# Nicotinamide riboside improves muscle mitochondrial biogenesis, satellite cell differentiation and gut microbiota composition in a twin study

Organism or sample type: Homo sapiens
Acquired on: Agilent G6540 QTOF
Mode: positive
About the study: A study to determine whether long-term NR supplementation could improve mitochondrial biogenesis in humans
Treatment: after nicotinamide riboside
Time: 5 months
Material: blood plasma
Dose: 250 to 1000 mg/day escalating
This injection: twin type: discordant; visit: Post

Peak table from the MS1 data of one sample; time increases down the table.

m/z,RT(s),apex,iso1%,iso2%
172.956,653,5.2e2,-,-
850.780,653,5.2e2,-,-
848.767,654,5.9e2,48,-
193.142,654,5.3e2,-,-
834.756,654,4.8e2,82,-
557.444,654,4.0e2,-,-
209.157,655,4.5e2,-,-
223.991,655,6.1e2,-,-
902.816,655,5.3e2,77,-
336.320,656,1.5e3,-,-
454.374,656,5.4e2,-,-
824.767,656,4.6e2,-,-
358.094,656,6.3e2,-,-
211.085,656,5.6e2,-,-
306.279,656,4.6e2,-,-
364.307,656,4.5e2,-,-
169.085,656,3.9e2,-,-
337.323,657,6.7e2,-,-
124.039,658,4.4e2,-,-
676.686,658,4.0e2,-,-
228.229,658,3.9e2,-,-
313.329,658,5.0e2,-,-
665.463,658,4.5e2,-,-
172.133,658,3.8e2,-,-
123.055,659,4.3e2,-,-
165.112,659,4.2e2,-,-
372.348,659,4.2e2,-,-
257.223,659,5.2e2,-,-
437.368,659,4.0e2,-,-
557.442,660,5.8e2,-,-
498.397,660,4.1e2,-,-
230.177,660,4.0e2,-,-
272.257,660,4.0e2,-,-
440.383,660,3.8e2,-,-
300.201,661,4.9e2,-,-
213.144,661,4.9e2,-,-
256.174,661,4.9e2,-,-
206.189,661,4.6e2,-,-
732.549,661,3.8e2,-,-
409.368,661,7.3e2,-,-
665.459,661,6.4e2,-,-
216.195,661,5.3e2,-,-
294.206,661,3.9e2,-,-
605.388,662,1.8e3,30,-
585.475,662,6.1e2,-,-
419.316,662,5.4e2,-,-
528.435,662,4.8e2,-,-
356.315,662,4.2e2,-,-
311.189,662,4.1e2,-,-
352.317,662,7.5e2,-,-
234.220,662,6.6e2,-,-
337.328,663,7.1e2,-,-
379.320,663,4.9e2,-,-
676.676,663,4.6e2,-,-
283.281,663,3.9e2,-,-
547.394,663,3.9e2,-,-
334.311,664,7.7e2,-,-
325.203,664,6.8e2,-,-
240.196,664,4.4e2,-,-
290.283,664,4.3e2,-,-
262.253,664,7.9e2,-,-
349.294,664,4.7e2,-,-
172.132,664,4.4e2,-,-
237.171,664,3.8e2,-,-
557.447,665,7.8e2,-,-
251.184,665,6.7e2,-,-
152.117,665,5.9e2,-,-
672.525,666,7.8e2,-,-
149.023,666,4.4e2,-,-
193.145,666,3.9e2,-,-
391.287,666,1.5e3,-,-
224.127,666,5.8e2,-,-
283.176,666,5.1e2,-,-
196.127,666,4.5e2,-,-
138.103,666,4.2e2,-,-
245.194,667,6.8e2,-,-
325.199,667,6.6e2,-,-
288.252,667,6.3e2,-,-
708.510,667,5.3e2,-,-
277.200,667,6.6e2,-,-
123.055,667,5.4e2,-,-
89.060,667,4.9e2,-,-
454.382,667,4.8e2,-,-
300.202,667,4.3e2,-,-
147.985,667,3.8e2,-,-
168.123,668,1.1e3,-,-
251.155,668,5.6e2,-,-
716.551,668,4.4e2,-,-
372.346,669,5.3e2,-,-
377.326,669,1.3e3,-,-
688.515,669,5.6e2,48,-
223.217,669,4.5e2,-,-
644.495,670,8.0e2,-,-
429.338,670,6.7e2,-,-
372.274,670,6.1e2,-,-
138.101,670,5.9e2,-,-
152.100,670,4.5e2,-,-
408.331,670,4.2e2,-,-
181.131,670,4.1e2,-,-
520.329,670,3.8e2,-,-
322.285,670,7.8e2,-,-
354.335,670,6.8e2,-,-
179.127,670,5.3e2,-,-
318.024,670,5.1e2,-,-
378.324,671,9.1e2,-,-
227.172,672,1.7e3,-,-
257.225,672,8.9e2,-,-
440.375,672,6.3e2,-,-
337.326,672,6.3e2,-,-
133.083,672,4.6e2,-,-
711.210,672,4.2e2,-,-
629.502,672,4.2e2,-,-
135.054,672,4.1e2,-,-
209.165,673,5.3e2,-,-
199.129,673,9.6e2,-,-
309.297,673,8.0e2,-,-
213.140,673,7.8e2,-,-
344.225,673,6.1e2,-,-
452.356,673,4.7e2,-,-
383.400,674,5.5e2,-,-
508.544,674,5.5e2,-,-
144.140,674,4.6e2,-,-
183.103,674,4.4e2,-,-
406.204,674,4.3e2,-,-
760.582,675,5.6e2,-,-
703.537,675,4.3e2,-,-
484.398,675,4.8e2,-,-
235.132,675,4.2e2,-,-
782.566,676,5.6e2,-,-
352.321,676,5.2e2,-,-
169.086,676,4.9e2,-,-
688.518,676,4.7e2,-,-
318.026,676,4.2e2,-,-
257.222,677,9.3e2,-,-
337.322,677,8.7e2,-,-
193.143,677,8.5e2,-,-
279.159,677,7.3e2,-,-
133.077,677,6.7e2,-,-
243.135,677,5.9e2,-,-
172.168,677,5.6e2,-,-
200.200,677,4.7e2,-,-
440.384,677,4.6e2,-,-
206.190,677,8.6e2,-,-
334.309,677,7.8e2,-,-
566.573,677,5.7e2,-,-
145.076,677,5.7e2,-,-
157.133,677,5.1e2,-,-
124.039,677,5.0e2,-,-
306.280,677,4.8e2,-,-
369.345,677,4.4e2,-,-
528.426,677,4.4e2,-,-
209.161,677,4.3e2,-,-
356.078,677,4.0e2,-,-
349.295,677,3.9e2,-,-
256.264,678,8.0e2,-,-
200.165,678,5.0e2,-,-
396.331,678,3.8e2,-,-
585.476,678,6.1e2,-,-
429.341,678,5.6e2,-,-
300.201,678,5.1e2,-,-
454.376,678,5.1e2,-,-
396.359,678,5.0e2,-,-
225.124,678,5.0e2,-,-
244.262,678,4.0e2,-,-
214.181,679,8.6e2,-,-
557.444,679,8.1e2,-,-
234.222,679,7.9e2,-,-
193.145,679,6.5e2,-,-
196.126,679,5.6e2,-,-
213.198,679,5.3e2,-,-
388.259,679,5.0e2,-,-
226.123,679,4.2e2,-,-
406.200,679,4.2e2,-,-
114.091,680,1.1e3,-,-
363.310,680,1.0e3,-,-
759.572,680,4.1e2,-,-
243.207,680,7.0e2,-,-
347.314,680,6.1e2,-,-
230.174,680,5.6e2,-,-
498.400,680,5.2e2,-,-
254.213,680,4.9e2,-,-
425.366,681,1.1e3,-,-
178.123,681,5.9e2,-,-
341.358,681,5.2e2,-,-
409.371,681,1.2e3,-,-
239.082,681,1.2e3,-,-
152.118,681,6.9e2,-,-
462.322,681,6.8e2,-,-
440.380,681,6.0e2,-,-
344.229,681,5.5e2,-,-
157.135,681,5.5e2,-,-
234.096,682,7.4e2,-,-
157.170,682,5.0e2,-,-
563.466,682,4.5e2,-,-
139.050,683,9.7e2,-,-
337.327,683,6.6e2,-,-
410.349,683,5.8e2,-,-
746.562,683,4.7e2,-,-
392.339,683,3.8e2,-,-
372.274,683,8.8e2,-,-
319.285,683,5.6e2,-,-
256.227,683,4.3e2,-,-
165.111,683,3.9e2,-,-
758.569,684,6.4e2,-,-
218.075,684,5.8e2,-,-
326.201,684,5.1e2,-,-
227.174,685,1.7e3,-,-
354.340,685,5.7e2,-,-
313.329,685,5.1e2,-,-
171.150,685,5.1e2,-,-
211.089,685,4.9e2,-,-
660.512,685,3.8e2,-,-
372.347,686,7.2e2,-,-
542.427,686,4.7e2,-,-
126.110,686,4.2e2,-,-
277.198,686,7.7e2,-,-
208.169,686,5.7e2,-,-
235.134,686,4.5e2,-,-
239.082,687,1.2e3,-,-
153.138,687,6.2e2,-,-
111.092,687,5.5e2,-,-
732.546,687,5.3e2,-,-
484.393,687,5.2e2,-,-
167.118,687,4.8e2,-,-
312.163,687,3.8e2,-,-
283.175,688,7.4e2,-,-
223.217,688,6.0e2,-,-
170.117,688,5.9e2,-,-
341.132,688,4.2e2,-,-
378.325,688,1.3e3,-,-
213.144,688,6.9e2,-,-
178.124,688,4.2e2,-,-
251.155,689,6.1e2,-,-
164.143,689,4.5e2,-,-
309.300,689,4.5e2,-,-
111.055,689,6.4e2,-,-
279.160,689,5.6e2,-,-
440.383,689,5.3e2,-,-
572.455,689,4.4e2,-,-
408.330,689,4.2e2,-,-
193.141,690,8.3e2,-,-
156.139,690,4.3e2,-,-
131.082,690,3.8e2,-,-
178.159,691,9.7e2,-,-
150.076,691,4.8e2,-,-
306.277,691,4.1e2,-,-
708.510,691,4.0e2,-,-
193.143,691,7.9e2,-,-
369.349,691,4.1e2,-,-
200.200,691,4.0e2,-,-
484.410,691,3.9e2,-,-
711.209,692,4.1e2,-,-
242.218,692,4.4e2,-,-
226.124,692,4.4e2,-,-
213.141,693,8.1e2,-,-
454.374,693,7.3e2,-,-
422.349,693,5.5e2,-,-
688.527,693,5.3e2,-,-
760.577,693,4.5e2,-,-
223.988,693,4.2e2,-,-
255.207,693,4.1e2,-,-
167.153,693,4.0e2,-,-
372.346,694,6.8e2,-,-
183.103,694,3.8e2,-,-
282.279,694,1.3e3,-,-
243.209,694,7.0e2,-,-
172.098,694,6.7e2,-,-
285.298,695,1.4e3,-,-
385.350,695,8.3e2,-,-
290.284,695,7.0e2,-,-
396.352,695,4.3e2,-,-
164.033,695,4.0e2,-,-
547.398,695,6.1e2,-,-
209.165,695,5.7e2,-,-
252.203,695,4.8e2,-,-
422.343,695,4.6e2,-,-
306.280,695,4.2e2,-,-
131.162,696,7.9e2,-,-
227.212,696,5.8e2,-,-
171.148,696,5.4e2,-,-
453.345,696,4.1e2,-,-
277.200,697,1.1e3,-,-
601.471,697,6.4e2,-,-
169.086,697,5.2e2,-,-
410.346,697,4.8e2,-,-
147.057,697,3.9e2,-,-
322.284,697,1.1e3,-,-
392.288,697,6.4e2,-,-
211.173,697,5.6e2,-,-
319.280,697,4.8e2,-,-
406.200,698,5.4e2,-,-
234.100,698,5.3e2,-,-
396.359,699,5.8e2,-,-
311.186,699,4.8e2,-,-
337.328,699,8.3e2,-,-
209.163,699,5.2e2,-,-
196.126,699,4.8e2,-,-
234.097,700,4.5e2,-,-
341.357,700,4.2e2,-,-
318.025,700,4.2e2,-,-
421.353,700,3.8e2,-,-
213.146,700,8.8e2,-,-
176.144,700,6.5e2,-,-
426.363,700,4.2e2,-,-
319.286,701,5.5e2,-,-
211.169,701,4.7e2,-,-
216.198,701,3.9e2,-,-
392.342,702,4.9e2,-,-
429.406,702,4.7e2,-,-
498.402,702,4.5e2,-,-
689.525,702,4.0e2,-,-
153.138,702,6.3e2,-,-
244.263,702,5.6e2,-,-
240.197,702,5.2e2,-,-
383.400,702,5.1e2,-,-
294.206,702,5.1e2,-,-
226.122,702,4.0e2,-,-
337.325,703,6.8e2,-,-
629.502,703,5.8e2,-,-
394.165,703,9.4e2,-,-
251.185,703,7.4e2,-,-
408.332,703,6.8e2,-,-
145.985,704,1.3e3,-,-
283.176,704,6.6e2,-,-
142.122,704,5.6e2,-,-
349.295,704,3.9e2,-,-
354.333,704,3.9e2,-,-
134.096,705,6.8e2,-,-
230.175,705,6.3e2,-,-
288.254,705,5.7e2,-,-
74.096,705,5.5e2,-,-
364.306,705,5.5e2,-,-
133.081,705,5.2e2,-,-
365.345,705,7.7e2,-,-
585.476,705,6.4e2,-,-
240.201,705,4.8e2,-,-
223.989,705,3.9e2,-,-
453.350,705,3.8e2,-,-
716.550,705,3.8e2,-,-
333.300,706,1.0e3,-,-
199.130,706,1.0e3,-,-
306.277,706,5.3e2,-,-
396.353,706,5.3e2,-,-
300.200,706,4.5e2,-,-
586.451,706,4.1e2,-,-
406.203,706,4.0e2,-,-
199.183,706,3.8e2,-,-
223.217,706,7.0e2,-,-
309.296,706,7.0e2,-,-
354.337,706,5.9e2,-,-
391.341,707,9.9e2,-,-
213.141,707,6.1e2,-,-
167.118,707,5.2e2,-,-
407.338,707,4.8e2,-,-
126.110,707,4.0e2,-,-
257.222,708,1.1e3,-,-
351.329,708,1.0e3,-,-
312.160,708,5.6e2,-,-
123.055,708,5.5e2,-,-
141.102,708,5.1e2,-,-
138.101,708,5.0e2,-,-
356.077,708,4.4e2,-,-
319.286,709,6.9e2,-,-
520.334,709,3.9e2,-,-
385.351,710,8.5e2,-,-
645.496,710,4.2e2,-,-
452.355,710,3.8e2,-,-
309.299,710,7.5e2,-,-
283.283,710,4.1e2,-,-
542.426,710,3.8e2,-,-
256.175,711,9.1e2,-,-
363.309,711,8.1e2,-,-
124.039,711,7.1e2,-,-
89.060,711,5.6e2,-,-
396.357,711,4.8e2,-,-
708.509,711,4.2e2,-,-
208.133,711,4.0e2,-,-
170.127,711,3.8e2,-,-
440.379,711,6.9e2,-,-
223.988,711,5.1e2,-,-
209.200,712,4.1e2,-,-
289.292,713,7.8e2,-,-
688.520,713,7.3e2,-,-
454.373,713,7.2e2,-,-
235.132,713,6.2e2,-,-
178.158,713,9.6e2,-,-
786.200,713,6.1e2,-,-
422.354,713,5.7e2,-,-
211.172,713,4.7e2,-,-
252.205,713,4.6e2,-,-
349.295,713,3.9e2,-,-
242.222,714,1.0e3,-,-
178.124,714,5.9e2,-,-
383.399,714,3.9e2,-,-
199.129,714,1.5e3,-,-
508.543,714,6.5e2,-,-
432.283,714,4.9e2,-,-
288.250,715,5.2e2,-,-
143.154,715,4.5e2,-,-
572.459,715,4.3e2,-,-
